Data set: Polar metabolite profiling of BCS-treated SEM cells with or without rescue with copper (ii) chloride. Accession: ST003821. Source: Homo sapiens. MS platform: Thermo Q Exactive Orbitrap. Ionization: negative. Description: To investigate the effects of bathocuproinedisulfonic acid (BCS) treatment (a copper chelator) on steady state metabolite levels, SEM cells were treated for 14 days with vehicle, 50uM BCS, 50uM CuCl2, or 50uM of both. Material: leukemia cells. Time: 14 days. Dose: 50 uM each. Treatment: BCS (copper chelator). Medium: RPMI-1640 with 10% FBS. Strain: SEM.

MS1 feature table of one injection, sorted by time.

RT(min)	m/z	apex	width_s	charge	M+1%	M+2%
9.57	235.046	3.9e5	38	-	-	-
9.57	177.041	3.6e5	13	-	-	-
9.57	167.035	3.1e5	40	-	-	-
9.57	337.042	2.6e5	8	-	-	-
9.57	98.025	2.5e5	124	-	-	-
9.57	151.056	2.5e5	10	-	-	-
9.57	241.036	2.4e5	12	-	-	-
9.57	250.093	2.3e5	10	-	-	-
9.57	405.068	2.2e5	15	1	12	-
9.57	321.096	2.2e5	9	-	-	-
9.57	207.051	2.1e5	13	-	-	-
9.57	453.090	1.9e5	15	-	-	-
9.57	146.907	1.8e5	7	-	-	-
9.57	144.067	1.8e5	18	-	-	-
9.57	183.030	1.7e5	45	-	-	-
9.57	145.193	1.7e5	9	-	-	-
9.57	381.049	1.6e5	32	-	-	-
9.57	216.052	1.5e5	10	-	-	-
9.57	157.014	1.3e5	51	-	-	-
9.57	213.041	1.3e5	19	-	-	-
9.57	199.098	1.3e5	61	-	-	-
9.57	419.085	1.2e5	15	-	-	-
9.57	349.020	1.2e5	9	-	-	-
9.57	122.033	1.2e5	18	-	-	-
9.59	245.078	1.9e5	7	-	-	-
9.60	290.052	1.7e6	10	1	10	-
9.60	104.035	1.2e6	13	-	-	-
9.60	409.099	9.3e5	39	-	-	-
9.60	293.052	9.2e5	15	1	12	7
9.60	246.062	8.2e5	12	-	-	-
9.60	229.035	7.0e5	25	-	-	-
9.60	255.015	6.6e5	24	1	11	-
9.60	265.057	6.2e5	32	1	11	-
9.60	383.084	5.3e5	8	-	-	-
9.60	377.073	4.2e5	15	-	-	-
9.60	108.042	3.7e5	10	-	-	-
9.60	287.041	3.4e5	17	-	-	-
9.60	341.052	3.3e5	16	-	-	-
9.60	228.051	3.0e5	12	-	-	-
9.60	232.046	2.8e5	13	-	-	-
9.60	291.036	2.4e5	18	-	-	-
9.60	227.020	2.4e5	13	-	-	-
9.60	189.041	2.4e5	15	-	-	-
9.60	365.073	2.4e5	13	-	-	-
9.60	271.046	2.3e5	13	-	-	-
9.60	345.083	2.3e5	9	-	-	-
9.60	327.036	2.2e5	13	-	-	-
9.60	294.994	2.1e5	12	-	-	-
9.60	321.047	1.9e5	17	-	-	-
9.60	229.959	1.9e5	24	-	-	-
9.60	279.036	1.8e5	21	-	-	-
9.60	359.062	1.7e5	17	-	-	-
9.60	326.073	1.7e5	12	-	-	-
9.60	142.015	1.7e5	18	-	-	-
9.60	399.058	1.6e5	9	-	-	-
9.60	220.147	1.5e5	12	-	-	-
9.60	232.083	1.5e5	9	-	-	-
9.60	127.076	1.3e5	19	-	-	-
9.60	202.072	1.3e5	9	-	-	-
9.60	256.046	1.2e5	18	-	-	-
9.60	248.078	1.1e5	7	-	-	-
9.60	226.036	1.1e5	25	-	-	-
9.60	464.991	1.0e5	9	-	-	-
9.62	102.020	6.9e5	19	-	-	-
9.62	369.047	5.8e5	21	1	16	-
9.62	173.009	5.4e5	64	-	-	-
9.62	88.988	4.8e5	27	-	-	-
9.62	190.036	2.8e5	52	-	-	-
9.62	230.078	2.0e5	6	-	-	-
9.62	498.147	1.5e5	7	-	-	-
9.62	334.059	1.5e5	21	-	-	-
9.62	142.051	1.2e5	10	-	-	-
9.62	172.062	1.2e5	7	-	-	-
9.64	397.115	2.5e5	9	-	-	-
9.65	272.089	3.5e5	48	-	-	-
9.65	307.031	1.9e5	12	-	-	-
9.65	681.218	1.7e5	6	1	32	-
9.65	116.035	1.6e5	24	-	-	-
9.65	185.046	1.6e5	40	-	-	-
9.65	100.040	1.5e5	31	-	-	-
9.65	139.023	1.4e5	21	-	-	-
9.65	267.072	1.3e5	21	-	-	-
9.65	199.134	1.2e5	15	-	-	-
9.65	213.017	1.1e5	9	-	-	-
9.65	273.061	1.1e5	22	-	-	-
9.65	140.035	1.1e5	6	-	-	-
9.67	329.112	1.1e6	8	1	13	2
9.67	659.233	3.2e5	4	1	21	-
9.67	158.127	1.9e5	225	-	-	-
9.67	842.303	1.3e5	6	-	-	-
9.67	138.002	1.2e5	28	-	-	-
9.67	99.045	1.1e5	16	-	-	-
9.67	135.045	1.1e5	22	-	-	-
9.67	578.032	1.1e5	16	1	19	-
9.69	351.094	2.5e5	9	1	10	-
9.69	695.249	2.4e5	7	1	23	-
9.70	154.028	1.6e6	13	-	-	-
9.70	162.041	9.4e5	21	-	-	-
9.70	137.024	2.4e5	73	-	-	-
9.70	139.040	1.4e5	71	-	-	-
9.70	534.160	1.4e5	6	-	-	-
9.70	92.022	1.3e5	27	-	-	-
9.70	163.062	1.3e5	70	-	-	-
9.70	336.075	1.3e5	15	-	-	-
9.72	181.014	5.3e5	15	-	-	-
9.72	337.094	3.2e5	10	1	4	-
9.72	159.030	2.2e5	25	-	-	-
9.72	228.064	1.8e5	13	-	-	-
9.72	226.049	1.5e5	15	-	-	-
9.72	461.114	1.2e5	9	-	-	-
9.72	278.047	1.1e5	10	-	-	-
9.75	78.959	1.4e6	15	-	-	-
9.75	275.041	1.2e6	17	1	11	-
9.75	122.985	1.0e6	13	-	-	-
9.75	168.043	1.0e6	13	-	-	-
9.75	152.012	8.8e5	13	-	-	-
9.75	280.036	8.8e5	9	-	-	-
9.75	130.051	7.5e5	10	-	-	-
9.75	548.190	4.9e5	7	1	14	-
9.75	95.962	3.6e5	15	-	-	-
9.75	427.126	3.1e5	8	1	8	-
9.75	218.067	3.0e5	15	-	-	-
9.75	178.036	2.9e5	12	-	-	-
9.75	218.035	1.8e5	10	-	-	-
9.77	242.080	2.4e5	12	-	-	-
9.77	365.126	2.0e5	9	1	9	-
9.77	131.083	1.9e5	10	-	-	-
9.77	144.030	1.7e5	13	-	-	-
9.77	160.062	1.5e5	10	-	-	-
9.77	146.025	1.5e5	10	-	-	-
9.77	449.107	1.4e5	9	-	-	-
9.77	243.051	1.4e5	34	-	-	-
9.77	113.061	1.0e5	12	-	-	-
9.77	154.947	1.0e5	13	-	-	-
9.79	343.092	2.0e5	9	1	11	-
9.80	283.067	3.8e5	15	-	-	-
9.80	131.035	3.5e5	19	-	-	-
9.80	100.986	1.7e5	68	-	-	-
9.80	114.020	1.6e5	12	-	-	-
9.80	174.088	1.5e5	7	-	-	-
9.80	109.029	1.1e5	6	-	-	-
9.82	293.031	1.0e5	13	-	-	-
9.82	391.089	4.2e5	27	-	-	-
9.82	374.087	1.9e5	9	-	-	-
9.82	155.035	1.7e5	21	-	-	-
9.82	435.079	1.5e5	10	-	-	-
9.82	110.025	1.0e5	13	-	-	-
9.85	201.041	5.8e5	10	-	-	-
9.85	199.025	3.9e5	16	-	-	-
9.85	203.020	2.7e5	13	-	-	-
9.85	259.057	2.7e5	8	-	-	-
9.85	869.194	2.3e5	9	-	-	-
9.85	112.986	1.4e5	161	-	-	-
9.85	155.071	1.1e5	15	-	-	-
9.85	372.971	1.0e5	7	-	-	-
9.86	689.130	1.8e5	10	1	30	-
9.86	390.982	1.2e5	9	-	-	-
9.86	392.094	1.1e5	33	-	-	-
9.87	134.047	5.4e5	19	-	-	-
9.87	300.049	3.1e5	11	-	-	-
9.87	247.093	2.0e5	12	-	-	-
9.87	209.009	1.4e5	12	-	-	-
9.89	686.125	1.4e6	10	1	28	15
9.89	354.073	3.9e5	12	-	-	-
9.89	526.039	1.4e5	15	-	-	-
9.89	154.995	2.0e5	7	-	-	-
9.89	231.051	1.4e5	21	-	-	-
9.89	144.006	1.3e5	6	-	-	-
9.89	232.946	1.2e5	10	-	-	-
9.89	558.976	1.1e5	11	-	-	-
9.91	502.994	2.9e5	12	-	-	-
9.91	563.986	2.2e5	13	-	-	-
9.92	566.980	4.9e5	10	1	22	15
9.92	186.953	2.0e5	15	-	-	-
9.92	334.126	1.6e5	12	-	-	-
9.92	345.046	1.1e5	13	-	-	-
9.92	106.996	1.0e5	13	-	-	-
9.94	461.074	1.7e5	7	-	-	-
9.94	476.083	1.0e5	16	-	-	-
9.94	123.999	1.0e6	13	-	-	-
9.94	525.036	6.3e5	15	-	-	-
9.94	236.037	5.9e5	12	2	25	-
9.94	248.984	3.0e5	9	-	-	-
9.94	261.061	2.8e5	12	-	-	-
9.94	154.996	2.8e5	7	-	-	-
9.94	252.021	2.5e5	4	-	-	-
9.94	412.064	2.4e5	8	-	-	-
9.94	226.083	2.3e5	6	-	-	-
9.94	683.060	2.1e5	10	-	-	-
9.94	586.993	1.9e5	30	-	-	-
9.94	212.020	1.8e5	13	-	-	-
9.94	202.036	1.6e5	9	-	-	-
9.94	125.766	1.5e5	10	-	-	-
9.94	459.065	1.4e5	12	-	-	-
9.94	337.041	1.3e5	20	-	-	-
9.94	269.030	1.2e5	16	-	-	-
9.94	453.068	1.2e5	7	-	-	-
9.94	160.007	1.2e5	7	-	-	-
9.94	364.070	1.1e5	6	-	-	-
9.94	297.025	1.1e5	7	-	-	-
